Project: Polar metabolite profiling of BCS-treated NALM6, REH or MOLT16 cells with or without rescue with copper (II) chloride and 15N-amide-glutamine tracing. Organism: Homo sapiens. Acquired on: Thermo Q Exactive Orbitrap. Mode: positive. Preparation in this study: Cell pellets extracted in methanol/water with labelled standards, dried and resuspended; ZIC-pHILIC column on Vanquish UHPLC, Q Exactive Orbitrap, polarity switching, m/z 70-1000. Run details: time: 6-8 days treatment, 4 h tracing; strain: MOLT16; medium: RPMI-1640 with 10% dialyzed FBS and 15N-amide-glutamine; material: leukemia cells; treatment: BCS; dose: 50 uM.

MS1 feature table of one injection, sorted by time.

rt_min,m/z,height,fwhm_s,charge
11.08,97.027,1.0e5,16,-
11.08,172.024,9.8e4,15,-
11.08,426.990,9.4e4,18,-
11.08,272.087,9.4e4,16,-
11.08,525.030,9.4e4,7,-
11.08,663.452,8.8e4,127,-
11.08,103.058,8.5e4,27,-
11.08,198.040,8.2e4,10,-
11.08,166.079,7.4e4,6,-
11.10,422.035,9.1e5,18,-
11.10,589.009,7.9e5,18,1
11.10,479.114,3.2e5,16,-
11.10,275.039,3.1e5,15,-
11.10,547.000,3.1e5,15,-
11.10,180.051,2.9e5,12,-
11.10,236.124,2.8e5,19,-
11.10,567.060,2.1e5,15,-
11.10,276.195,1.7e5,510,-
11.10,81.999,1.7e5,12,-
11.10,262.056,1.6e5,19,-
11.10,200.041,1.5e5,18,-
11.10,348.091,1.4e5,56,-
11.10,305.060,1.3e5,12,-
11.10,322.095,1.2e5,16,-
11.10,579.129,1.1e5,13,-
11.10,436.119,1.0e5,29,-
11.10,680.475,9.1e4,132,-
11.10,290.050,8.4e4,9,-
11.13,246.984,5.0e5,18,-
11.13,551.954,2.6e5,20,1
11.13,412.097,1.6e5,47,-
11.13,376.086,1.5e5,32,-
11.13,252.071,1.4e5,20,-
11.13,761.967,1.4e5,15,-
11.13,872.073,1.3e5,16,-
11.13,191.019,1.3e5,10,-
11.13,216.018,1.3e5,10,-
11.15,348.069,5.6e5,19,-
11.15,334.076,5.2e5,50,-
11.15,277.066,3.1e5,32,-
11.15,406.011,2.4e5,18,-
11.15,894.045,1.9e5,18,-
11.15,139.018,1.9e5,26,-
11.15,433.330,1.8e5,509,-
11.15,573.997,1.1e5,15,-
11.15,304.076,1.1e5,13,-
11.17,442.062,4.8e5,38,-
11.17,314.107,3.8e5,20,-
11.17,268.066,1.6e5,16,-
11.17,370.096,1.5e5,46,-
11.17,261.060,1.4e5,22,-
11.17,137.035,1.0e5,18,-
11.17,416.081,9.8e4,21,-
11.17,304.084,9.1e4,29,-
11.20,317.060,5.8e5,16,1
11.20,407.128,3.0e5,16,-
11.20,364.064,2.1e5,13,-
11.20,760.971,1.6e5,20,-
11.20,403.037,1.4e5,47,-
11.20,441.065,1.2e5,18,-
11.20,281.098,9.3e4,62,-
11.22,176.038,3.4e5,13,-
11.22,245.076,2.7e5,21,-
11.22,287.039,1.4e5,18,-
11.22,567.968,1.2e5,23,-
11.22,178.123,9.3e4,16,-
11.22,581.089,9.2e4,12,-
11.22,219.057,8.9e4,16,-
11.22,600.058,8.5e4,9,-
11.22,147.077,8.3e4,32,-
11.22,242.175,8.2e4,460,-
11.22,393.113,7.1e4,10,-
11.25,335.071,7.2e5,16,1
11.25,394.107,1.6e5,44,-
11.25,137.065,1.5e5,52,-
11.25,290.240,1.1e5,467,-
11.25,418.108,1.1e5,19,-
11.25,188.056,9.6e4,55,-
11.25,256.263,9.5e4,96,-
11.25,274.014,8.5e4,10,-
11.27,706.011,3.6e5,12,1
11.27,181.097,1.0e5,77,-
11.27,377.165,8.9e4,121,-
11.27,251.068,8.7e4,41,-
11.30,116.034,6.0e5,13,-
11.30,353.092,4.3e5,10,-
11.30,251.087,3.2e5,22,-
11.30,206.114,3.2e5,29,-
11.30,215.007,2.8e5,15,-
11.30,164.056,2.8e5,15,-
11.30,382.077,2.0e5,25,-
11.30,480.098,1.1e5,55,-
11.30,147.092,1.1e5,256,-
11.30,81.045,9.9e4,178,-
11.30,229.199,8.2e4,360,-
11.30,132.042,7.3e4,6,-
11.30,154.098,7.1e4,9,-
11.32,160.037,6.7e5,13,-
11.32,359.069,4.8e5,18,-
11.32,363.066,4.3e5,19,-
11.32,74.024,3.6e5,13,-
11.32,447.018,2.6e5,38,-
11.32,156.027,2.6e5,12,-
11.32,222.108,2.5e5,12,-
11.32,354.089,2.5e5,10,-
11.32,382.108,1.5e5,46,-
11.32,375.075,1.5e5,9,-
11.32,429.037,1.0e5,24,-
11.32,427.094,9.5e4,6,-
11.32,408.006,7.5e4,24,-
11.34,157.061,1.2e5,16,-
11.34,216.003,1.2e5,7,-
11.34,376.071,8.8e4,7,-
11.37,211.035,2.7e5,13,-
11.37,234.041,1.5e5,52,-
11.37,506.126,1.4e5,32,-
11.37,330.043,9.8e4,64,-
11.37,127.050,7.7e4,13,-
11.37,196.061,7.6e4,7,-
11.39,269.037,4.4e5,13,-
11.39,181.025,2.5e5,13,-
11.39,155.082,2.5e5,32,-
11.39,375.113,2.0e5,15,-
11.39,245.193,1.1e5,461,-
11.42,277.102,4.5e5,13,-
11.42,365.069,3.6e5,15,-
11.42,360.112,3.5e5,13,-
11.42,391.043,2.6e5,15,-
11.42,307.065,2.6e5,10,-
11.42,504.111,1.2e5,25,-
11.42,167.045,9.2e4,21,-
11.42,395.997,7.9e4,7,-
11.42,205.082,7.8e4,10,-
11.44,355.097,1.5e5,19,-
11.44,447.088,7.1e4,12,-
11.44,287.087,7.1e4,22,-
11.47,462.087,9.2e4,22,-
11.49,327.079,7.6e5,13,-
11.49,484.276,1.9e5,16,-
11.49,381.041,9.4e4,9,-
11.49,268.966,8.0e4,15,-
11.49,243.049,7.6e4,10,-
11.49,187.001,7.1e4,10,-
11.49,475.068,7.0e4,10,-
11.52,258.109,5.7e5,6,-
11.52,207.061,5.1e5,55,-
11.52,252.993,4.9e5,27,-
11.52,495.110,3.0e5,40,1
11.52,131.047,2.9e5,15,-
11.52,262.049,1.9e5,31,-
11.52,350.154,1.9e5,13,-
11.52,441.078,1.7e5,31,-
11.52,202.035,1.7e5,18,-
11.52,343.052,1.5e5,12,-
11.52,198.186,1.3e5,472,-
11.52,289.054,1.2e5,19,-
11.52,446.034,1.1e5,21,-
11.52,337.134,1.0e5,21,-
11.52,242.066,8.0e4,30,-
11.52,194.066,7.3e4,45,-
11.52,129.102,7.0e4,16,-
11.52,177.066,7.0e4,9,-
11.54,451.119,5.4e5,21,1
11.54,404.023,2.1e5,16,-
11.54,482.997,1.5e5,19,-
11.54,477.099,1.5e5,36,-
11.54,334.984,1.4e5,27,-
11.54,183.040,1.4e5,39,-
11.54,290.145,1.3e5,10,-
11.54,130.159,7.2e4,134,-
11.57,189.051,7.2e5,34,-
11.57,251.027,2.7e5,13,-
11.57,470.113,2.7e5,28,-
11.57,645.128,1.9e5,15,-
11.57,301.052,1.0e5,19,-
11.57,196.983,7.7e4,18,-
11.57,615.137,7.2e4,22,-
11.57,335.080,6.9e4,9,-
11.59,181.009,6.1e5,24,-
11.59,246.000,5.9e5,39,-
11.59,462.992,1.2e5,28,-
11.59,576.130,1.1e5,24,-
11.59,327.102,1.1e5,36,-
11.59,312.018,8.0e4,36,-
11.59,468.017,7.0e4,12,-
11.59,267.001,7.0e4,6,-
11.59,512.047,6.8e4,9,-
11.62,449.122,1.1e5,13,-
11.62,287.048,8.1e4,30,-
11.64,330.028,2.4e5,28,-
11.64,329.045,2.0e5,31,-
11.64,425.083,1.4e5,22,-
11.64,267.118,1.1e5,45,-
11.64,343.083,8.6e4,6,-
11.64,387.102,6.9e4,12,-
11.67,236.124,6.7e5,21,1
11.67,468.098,7.8e4,24,-
11.67,290.097,7.0e4,15,-
11.67,175.144,7.0e4,15,-
11.69,346.087,7.8e5,18,1
11.69,275.050,1.7e5,15,-
11.69,333.042,1.1e5,18,-
11.69,407.092,9.7e4,22,-
11.69,410.139,8.3e4,13,-
11.69,310.110,7.5e4,88,-
11.69,186.040,7.1e4,24,-
11.72,437.104,1.5e5,30,-
11.72,170.118,1.1e5,506,-
11.72,512.136,9.5e4,37,-
11.72,410.091,9.0e4,27,-
11.74,386.079,6.1e5,13,1
11.74,405.074,2.7e5,19,-
11.74,211.019,2.6e5,24,-
11.74,226.075,2.5e5,37,-
11.74,336.091,2.3e5,21,-
11.74,255.008,2.1e5,24,-
11.74,469.129,2.0e5,19,-
11.74,467.114,1.9e5,76,-
11.74,144.029,1.6e5,77,-
11.74,474.084,1.6e5,21,-
11.74,422.092,1.3e5,34,-
11.74,444.078,1.2e5,10,-
11.74,434.091,1.2e5,31,-
11.74,209.056,1.0e5,9,-
11.74,457.072,9.2e4,13,-
11.77,231.061,8.9e5,45,1
11.77,383.092,8.1e5,37,1
11.77,319.065,2.8e5,99,-
11.77,740.008,2.5e5,13,-
11.77,337.075,2.5e5,99,-
11.77,302.097,2.5e5,15,-
11.77,336.999,1.9e5,13,-
11.77,274.066,1.7e5,12,-
11.77,445.038,1.6e5,13,-
11.77,513.120,1.5e5,40,-
11.77,420.318,1.4e5,513,-
11.77,193.009,1.4e5,24,-
11.77,271.053,1.3e5,40,-
11.77,598.000,1.3e5,19,-
11.77,268.065,1.2e5,22,-
11.77,272.087,9.4e4,10,-
11.77,492.110,9.4e4,15,-
11.77,449.034,9.3e4,9,-
11.77,472.129,7.6e4,15,-
11.77,126.019,7.6e4,39,-
11.77,338.341,7.4e4,60,-
11.77,761.986,7.2e4,10,-
11.79,147.029,6.8e5,42,-
11.79,613.155,4.2e5,15,1
11.79,174.998,3.9e5,22,-
11.79,320.107,3.6e5,16,-
11.79,233.026,3.5e5,13,-
11.79,238.038,2.9e5,12,-
11.79,172.024,2.1e5,37,-
11.79,356.081,1.3e5,59,-
11.79,332.044,1.3e5,10,-
11.79,354.102,1.1e5,25,-
11.79,179.045,1.0e5,13,-
11.79,467.007,9.2e4,7,-
11.79,446.092,9.1e4,7,-
11.79,448.050,9.0e4,9,-
11.79,385.026,8.9e4,24,-
11.79,451.049,8.3e4,7,-
11.79,165.030,7.0e4,10,-
11.79,187.035,6.9e4,10,-
11.81,369.052,5.4e5,28,1
11.81,319.076,4.4e5,22,-
11.81,220.093,3.0e5,15,-
11.81,162.040,2.9e5,45,-
11.81,289.066,2.4e5,18,-
11.81,301.065,1.5e5,22,-
11.81,443.094,1.4e5,15,-
11.81,398.091,1.2e5,99,-
11.81,226.035,1.2e5,10,-
11.81,450.087,8.9e4,42,-
11.81,462.054,8.3e4,6,-
11.81,264.082,7.9e4,10,-
11.81,381.076,7.2e4,88,-
11.84,244.045,7.5e5,13,1
11.84,443.051,5.3e5,10,1
11.84,261.071,1.9e5,15,-
11.84,240.050,1.5e5,18,-
11.84,211.035,8.9e4,12,-
11.84,616.159,8.4e4,16,-
11.84,198.149,8.2e4,454,-
11.84,460.077,7.7e4,9,-
11.84,259.092,7.6e4,13,-
11.86,465.033,3.0e5,12,-
11.86,269.037,2.6e5,19,-
11.86,129.018,2.2e5,39,-
11.86,323.045,2.1e5,10,-
11.86,577.096,1.6e5,12,-
11.86,200.041,1.4e5,18,-
11.86,274.040,1.2e5,12,-
11.86,487.028,1.1e5,18,-
11.86,641.146,1.0e5,16,-
11.89,277.102,1.9e5,13,-
11.89,165.051,1.8e5,15,-
11.89,172.061,1.2e5,16,-
11.89,190.119,9.6e4,42,-
11.89,326.071,8.9e4,24,-
11.89,194.030,8.6e4,12,-
11.89,349.059,8.6e4,27,-
11.89,124.024,8.5e4,7,-
11.89,156.991,8.3e4,12,-
11.89,211.003,7.7e4,13,-
11.89,157.989,7.2e4,9,-
11.89,136.040,6.9e4,30,-
11.91,164.067,9.6e5,16,1
11.91,236.051,2.8e5,13,-
11.91,82.014,2.0e5,15,-
11.91,506.078,1.7e5,18,-
11.91,485.124,1.1e5,33,-
11.91,590.089,1.0e5,15,-
11.91,315.066,9.4e4,15,-
11.91,141.051,8.8e4,19,-
11.91,360.032,8.5e4,16,-
11.91,289.102,6.9e4,13,-
11.94,176.103,2.5e5,101,-
11.94,265.066,2.4e5,19,-
11.94,213.036,1.4e5,15,-
11.94,208.093,1.3e5,24,-
11.94,254.106,1.2e5,43,-
11.94,411.123,1.2e5,15,-
11.94,358.097,1.0e5,39,-
11.94,540.133,9.0e4,37,-
11.96,164.103,6.2e5,35,-
11.96,203.150,2.2e5,18,-
11.96,746.096,1.4e5,30,-
11.96,344.990,8.6e4,12,-
11.96,290.050,7.3e4,32,-
11.96,410.030,6.8e4,12,-
11.99,126.055,4.0e5,47,-
12.01,144.066,3.4e5,71,-
12.01,344.057,2.6e5,19,-
12.01,375.222,1.1e5,14,-
12.01,124.041,9.1e4,45,-
12.04,263.087,4.4e5,15,-
12.04,245.076,2.1e5,14,-
12.06,475.082,3.6e5,42,1
12.06,249.071,2.7e5,15,-
12.06,603.142,2.3e5,18,1
12.09,428.082,1.5e5,33,-
12.09,333.055,9.0e4,17,-
12.09,410.072,7.8e4,72,-
12.11,364.050,1.3e5,17,-
12.11,635.105,8.1e4,20,-
12.14,716.979,1.9e5,15,1
12.14,442.072,1.1e5,12,-
12.16,505.095,1.4e5,20,-
12.16,528.942,1.2e5,15,-
12.16,524.955,1.1e5,17,-
12.16,738.963,9.9e4,15,-
12.16,564.997,7.3e4,33,-
12.16,201.040,7.1e4,12,-
12.19,613.122,6.2e5,20,1
12.19,97.029,1.0e5,20,-
12.19,563.948,7.6e4,17,-
12.19,405.008,7.4e4,20,-
12.21,523.972,4.9e5,17,1
12.21,444.031,3.7e5,23,-
12.21,528.927,1.7e5,17,-
12.21,97.027,9.4e4,18,-
12.21,565.980,9.2e4,15,-
12.21,990.912,8.9e4,11,-
12.21,264.082,7.5e4,18,-
12.24,320.060,6.7e5,15,1
12.24,401.102,2.2e5,17,-
12.24,569.952,9.7e4,17,-
12.24,142.939,8.3e4,17,-
12.26,384.076,6.3e5,33,-
12.26,305.060,1.5e5,15,-
12.26,389.031,1.3e5,18,-
12.26,417.969,1.1e5,17,-
12.26,422.034,9.3e4,24,-
12.29,406.058,3.2e5,56,-
12.31,245.040,1.6e5,14,-
12.31,601.126,9.2e4,20,-
12.31,370.096,8.3e4,26,-
12.34,337.134,2.2e5,27,-
12.34,345.055,8.8e4,51,-
12.34,385.078,7.8e4,17,-
12.36,341.002,4.9e5,20,1
12.36,362.984,2.7e5,18,-
12.36,215.016,8.5e4,14,-
12.36,303.045,7.1e4,15,-
12.39,384.966,1.5e5,18,-
12.39,385.047,1.3e5,12,-
12.39,440.961,7.6e4,15,-
12.42,362.082,6.1e5,14,1
12.42,606.085,1.5e5,14,-
12.42,474.099,1.1e5,15,-
12.42,529.038,8.4e4,27,-
12.42,400.968,7.9e4,20,-
12.44,461.103,3.4e5,17,1
12.44,507.055,2.3e5,26,1
12.44,501.097,1.2e5,17,-
12.44,396.075,1.2e5,33,-
12.44,284.059,9.9e4,56,-
12.44,384.064,8.5e4,11,-
